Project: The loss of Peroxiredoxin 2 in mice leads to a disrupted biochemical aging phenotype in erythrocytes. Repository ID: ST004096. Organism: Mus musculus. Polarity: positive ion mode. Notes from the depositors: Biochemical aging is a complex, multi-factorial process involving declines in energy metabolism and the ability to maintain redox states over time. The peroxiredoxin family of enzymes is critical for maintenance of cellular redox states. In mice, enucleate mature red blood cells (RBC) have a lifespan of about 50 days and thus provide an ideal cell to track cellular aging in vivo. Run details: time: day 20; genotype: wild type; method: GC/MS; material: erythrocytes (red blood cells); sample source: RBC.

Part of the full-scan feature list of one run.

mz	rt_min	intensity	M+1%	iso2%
100.1	4.34	1.8e5	10	-
151.1	4.35	7.8e4	-	-
206.3	4.36	1.1e5	-	-
94.2	4.36	7.0e4	-	-
129.0	4.36	2.0e5	-	-
89.0	4.36	1.9e5	-	-
86.2	4.36	1.3e5	-	-
120.0	4.36	1.3e5	-	-
114.4	4.36	1.2e5	-	-
85.0	4.36	8.1e4	-	-
61.1	4.37	2.8e5	-	-
103.1	4.37	2.6e5	-	-
70.1	4.37	2.5e5	-	-
132.1	4.37	2.4e5	-	-
60.1	4.37	2.2e5	-	-
144.4	4.37	2.2e5	-	-
220.1	4.37	2.1e5	-	-
56.1	4.37	1.8e5	-	-
175.2	4.37	1.3e5	-	-
143.5	4.37	1.2e5	-	-
50.9	4.37	9.6e4	-	-
112.9	4.37	9.6e4	-	-
105.1	4.37	9.2e4	-	-
203.1	4.37	8.3e4	-	-
221.1	4.37	6.4e4	-	-
102.0	4.37	1.6e5	-	-
218.3	4.37	1.1e5	-	-
65.2	4.37	9.6e4	-	-
114.1	4.37	9.3e4	-	-
71.3	4.38	1.0e5	-	-
283.1	4.40	6.6e4	-	-
190.2	4.40	1.1e5	-	-
192.9	4.40	6.6e4	-	-
146.6	4.41	1.9e5	-	-
78.1	4.41	8.9e4	-	-
96.1	4.42	8.9e4	-	-
143.2	4.42	8.1e4	-	-
222.1	4.43	2.6e5	-	-
265.1	4.43	6.6e4	-	-
282.1	4.44	8.8e4	-	-
170.1	4.45	7.6e4	-	-
69.3	4.45	7.3e4	-	-
143.5	4.46	6.2e4	-	-
69.0	4.47	2.4e5	-	-
76.1	4.47	2.3e5	-	-
218.1	4.47	1.3e5	-	-
66.0	4.47	8.6e4	-	-
81.2	4.47	8.2e4	-	-
116.1	4.47	8.1e4	-	-
78.6	4.47	7.9e4	-	-
61.1	4.47	7.1e4	-	-
142.4	4.47	6.9e4	-	-
197.2	4.47	6.8e4	-	-
179.2	4.47	6.8e4	-	-
58.1	4.47	3.0e5	-	-
287.1	4.47	2.3e5	-	-
70.1	4.47	2.2e5	-	-
189.3	4.47	2.2e5	-	-
131.1	4.47	1.8e5	-	-
144.2	4.47	1.7e5	-	-
87.0	4.47	1.6e5	-	-
57.1	4.47	1.5e5	-	-
177.2	4.47	1.3e5	-	-
180.1	4.47	1.3e5	-	-
101.1	4.47	1.2e5	-	-
133.1	4.47	1.2e5	-	-
107.2	4.47	1.2e5	-	-
286.1	4.47	1.2e5	-	-
68.3	4.47	1.2e5	-	-
55.1	4.47	1.1e5	-	-
84.1	4.47	1.0e5	-	-
60.1	4.47	1.0e5	-	-
63.1	4.47	8.8e4	-	-
106.2	4.47	8.1e4	-	-
116.8	4.47	8.0e4	-	-
176.2	4.47	7.9e4	-	-
99.1	4.47	7.4e4	-	-
271.1	4.47	7.1e4	-	-
132.1	4.47	6.6e4	-	-
88.0	4.47	6.2e4	-	-
225.0	4.47	2.8e5	-	-
71.0	4.47	1.8e5	-	-
86.1	4.47	1.5e5	-	-
318.0	4.47	1.5e5	-	-
151.1	4.47	1.2e5	-	-
152.1	4.47	9.2e4	-	-
117.1	4.47	7.8e4	-	-
226.1	4.48	1.2e5	-	-
267.1	4.48	8.0e4	-	-
206.0	4.48	6.8e4	-	-
58.1	4.52	1.3e5	-	-
206.0	4.55	6.9e4	-	-
86.1	4.57	6.7e4	-	-
120.3	4.58	8.3e4	-	-
56.1	4.58	8.5e4	-	-
55.1	4.59	7.3e4	-	-
170.0	4.59	8.8e4	-	-
100.2	4.59	7.2e4	-	-
50.9	4.60	8.5e4	-	-
131.2	4.60	6.8e4	-	-
187.5	4.60	6.6e4	-	-
58.1	4.62	1.1e5	-	-
66.1	4.62	7.2e4	-	-
193.1	4.64	9.4e4	-	-
267.1	4.64	6.5e4	-	-
206.6	4.64	1.3e5	-	-
191.1	4.65	1.4e5	-	-
70.1	4.65	1.6e5	-	-
190.1	4.65	9.7e4	-	-
89.1	4.65	7.7e4	-	-
278.1	4.65	7.1e4	-	-
163.0	4.66	2.0e5	-	-
133.1	4.66	1.1e5	-	-
208.0	4.68	1.2e5	-	-
141.7	4.70	2.3e5	-	-
187.8	4.70	2.2e5	-	-
146.0	4.70	1.1e5	-	-
140.7	4.70	9.2e4	-	-
116.1	4.70	1.7e5	-	-
101.0	4.70	1.6e5	-	-
103.0	4.70	9.9e4	-	-
61.1	4.70	8.3e4	-	-
118.3	4.70	6.1e4	-	-
168.6	4.74	1.8e5	-	-
253.0	4.74	9.8e4	-	-
267.1	4.74	8.0e4	-	-
241.2	4.74	2.8e5	15	8
125.2	4.74	2.4e5	-	-
253.5	4.74	1.8e5	-	-
142.2	4.74	1.7e5	-	-
134.1	4.74	1.7e5	-	-
268.2	4.74	1.4e5	-	-
209.2	4.74	1.1e5	-	-
124.2	4.74	1.1e5	-	-
181.3	4.74	9.6e4	-	-
168.1	4.74	9.0e4	-	-
189.2	4.74	8.5e4	-	-
183.1	4.74	8.1e4	-	-
186.3	4.74	8.0e4	-	-
174.5	4.74	6.8e4	-	-
160.2	4.74	6.8e4	-	-
141.3	4.74	6.5e4	-	-
123.1	4.74	6.2e4	-	-
112.0	4.75	2.6e5	-	-
91.0	4.75	2.5e5	-	-
146.2	4.75	2.5e5	-	-
103.0	4.75	2.5e5	-	-
185.1	4.75	2.4e5	-	-
108.2	4.75	2.4e5	-	-
254.0	4.75	2.2e5	-	-
98.2	4.75	2.2e5	-	-
67.2	4.75	2.2e5	-	-
52.1	4.75	2.1e5	-	-
101.2	4.75	2.1e5	-	-
66.0	4.75	1.9e5	-	-
89.1	4.75	1.9e5	-	-
105.1	4.75	1.8e5	-	-
210.3	4.75	1.8e5	15	13
141.6	4.75	1.7e5	-	-
110.1	4.75	1.6e5	-	-
102.1	4.75	1.5e5	-	-
193.6	4.75	1.5e5	-	-
184.1	4.75	1.4e5	-	-
65.0	4.75	1.4e5	-	-
92.1	4.75	1.3e5	-	-
109.1	4.75	1.2e5	-	-
95.2	4.75	1.1e5	-	-
94.0	4.75	1.0e5	-	-
180.1	4.75	1.0e5	-	-
93.1	4.75	8.9e4	-	-
153.2	4.75	8.1e4	-	-
240.5	4.75	7.7e4	-	-
173.0	4.75	7.7e4	-	-
222.3	4.75	7.5e4	-	-
192.1	4.75	2.3e5	-	-
193.0	4.75	2.1e5	-	-
80.1	4.75	1.6e5	-	-
165.2	4.75	1.3e5	-	-
106.0	4.75	9.9e4	-	-
174.1	4.75	7.5e4	-	-
167.5	4.75	7.4e4	-	-
159.2	4.75	6.7e4	-	-
91.4	4.75	8.0e4	-	-
191.1	4.76	1.5e5	-	-
218.2	4.76	1.4e5	-	-
133.1	4.77	1.7e5	-	-
163.1	4.77	1.0e5	-	-
281.1	4.78	1.3e5	-	-
95.9	4.78	2.1e5	-	-
68.2	4.78	1.9e5	-	-
171.1	4.78	9.9e4	-	-
169.3	4.79	6.5e4	-	-
266.6	4.81	6.3e4	-	-
191.5	4.82	7.8e4	-	-
65.9	4.83	7.0e4	-	-
355.1	4.84	7.1e4	-	-
206.7	4.86	1.9e5	-	-
61.1	4.86	2.9e5	-	-
57.1	4.86	2.4e5	-	-
58.2	4.86	1.7e5	-	-
